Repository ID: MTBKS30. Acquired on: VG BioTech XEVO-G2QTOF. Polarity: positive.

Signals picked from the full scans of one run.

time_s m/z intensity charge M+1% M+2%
258 611.168 1.2e3 1 28 -
258 172.131 5.3e2 - - -
258 652.241 5.2e2 - - -
258 1173.385 5.3e2 - - -
258 236.144 1.0e3 - - -
258 254.155 1.4e3 1 21 -
258 511.201 7.9e2 - - -
258 579.192 9.7e2 1 31 -
258 501.213 6.1e2 - - -
259 579.179 5.4e2 - - -
260 191.144 5.7e2 - - -
260 629.188 5.1e2 - - -
260 299.113 6.8e2 - - -
260 834.278 1.0e3 1 36 27
260 130.968 5.9e2 - - -
260 251.139 6.0e2 - - -
260 650.247 7.9e2 - - -
261 834.273 9.2e2 - - -
261 483.195 5.3e2 - - -
261 953.215 5.6e2 - - -
261 705.225 4.8e2 - - -
261 650.207 5.2e2 - - -
262 158.004 5.1e2 - - -
262 609.169 7.5e2 - - -
262 581.193 5.5e2 1 52 -
262 141.090 4.9e2 - - -
263 128.952 5.6e2 - - -
263 953.199 6.6e2 - - -
263 705.231 1.2e3 - - -
263 953.002 6.1e2 - - -
263 646.191 5.8e2 - - -
263 563.191 5.4e2 - - -
263 636.248 8.7e2 - - -
264 581.205 8.5e2 1 49 -
264 579.185 7.1e2 - - -
264 705.240 1.3e3 1 37 -
264 579.205 6.4e2 - - -
264 234.151 5.2e2 - - -
265 663.269 5.4e2 - - -
265 251.140 7.9e2 1 24 -
265 579.191 1.2e3 1 28 -
265 636.251 5.7e2 - - -
265 449.107 6.3e2 - - -
266 130.050 5.0e2 - - -
266 1018.404 1.5e3 - - -
266 191.144 1.4e3 1 18 -
266 409.163 1.4e3 - - -
266 1018.426 1.1e3 - - -
266 636.240 5.7e2 - - -
266 182.988 5.1e2 - - -
267 169.978 5.0e2 - - -
267 130.967 5.8e2 - - -
267 158.003 7.2e2 - - -
267 606.264 1.3e3 - - -
268 130.051 5.1e2 - - -
268 409.158 6.3e2 - - -
268 606.283 9.3e2 - - -
268 708.228 5.5e2 - - -
269 219.120 1.1e3 2 36 -
269 220.125 6.1e2 - - -
269 211.123 4.9e2 2 38 -
269 822.314 1.6e3 - - -
269 271.060 1.1e3 - - -
269 294.635 8.5e2 2 50 -
269 586.245 8.1e2 - - -
269 588.265 1.6e3 - - -
269 678.239 9.0e2 - - -
270 665.206 6.1e2 - - -
270 777.264 5.7e2 - - -
270 638.239 5.2e2 - - -
271 449.105 8.0e2 1 48 -
271 687.227 6.5e2 - - -
271 607.261 5.2e2 - - -
271 651.219 1.4e3 - - -
271 271.065 4.8e2 - - -
271 1019.415 5.4e2 - - -
271 509.184 5.3e2 - - -
271 836.298 6.8e2 - - -
271 588.265 6.1e2 - - -
271 633.199 5.9e2 - - -
271 653.250 5.3e2 - - -
271 1019.430 5.0e2 - - -
272 665.215 6.0e2 - - -
272 835.261 1.3e3 - - -
272 434.120 8.2e2 - - -
272 169.978 5.4e2 - - -
272 158.002 5.3e2 - - -
272 793.327 5.0e2 - - -
272 633.209 5.9e2 - - -
272 409.163 1.5e3 - - -
272 137.096 7.4e2 - - -
272 133.102 1.4e3 1 13 -
272 792.325 1.0e3 - - -
272 209.154 7.6e2 1 19 -
272 1019.412 6.1e2 - - -
272 434.110 5.5e2 - - -
272 780.260 5.8e2 - - -
273 664.216 8.4e2 - - -
273 340.195 6.9e2 - - -
273 651.216 9.9e2 - - -
